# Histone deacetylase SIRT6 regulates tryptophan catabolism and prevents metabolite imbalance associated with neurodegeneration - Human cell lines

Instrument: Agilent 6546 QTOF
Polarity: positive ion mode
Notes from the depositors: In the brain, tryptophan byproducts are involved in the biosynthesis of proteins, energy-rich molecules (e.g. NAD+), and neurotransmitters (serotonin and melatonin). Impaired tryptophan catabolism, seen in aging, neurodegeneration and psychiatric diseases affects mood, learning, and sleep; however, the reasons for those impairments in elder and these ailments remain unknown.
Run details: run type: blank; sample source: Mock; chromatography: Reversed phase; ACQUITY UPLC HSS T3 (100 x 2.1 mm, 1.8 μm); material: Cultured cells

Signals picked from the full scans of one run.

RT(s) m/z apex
1077 96.972 1.4e4
1077 175.480 1.2e4
1077 270.919 1.2e4
1077 822.926 1.1e4
1077 163.972 9.7e3
1077 326.936 8.4e3
1077 836.938 7.7e3
1078 154.966 5.1e4
1078 84.959 4.3e4
1078 87.509 4.2e4
1078 814.420 3.9e4
1078 68.495 3.4e4
1078 83.517 3.1e4
1078 544.282 3.1e4
1078 800.404 2.9e4
1078 414.755 2.3e4
1078 61.509 2.0e4
1078 70.012 1.8e4
1078 121.967 1.5e4
1078 829.935 1.5e4
1078 943.476 1.5e4
1078 538.285 1.3e4
1078 528.942 1.2e4
1078 171.005 1.1e4
1078 422.243 1.0e4
1078 759.378 1.0e4
1078 102.535 1.0e4
1078 171.959 9.3e3
1078 153.959 8.5e3
1078 258.911 8.4e3
1078 820.948 8.2e3
1078 543.283 8.1e3
1078 842.940 8.1e3
1079 130.521 2.6e4
1079 80.940 1.6e4
1079 538.289 1.5e4
1079 82.518 1.1e4
1079 166.474 1.0e4
1079 929.457 9.0e3
1080 774.947 3.2e4
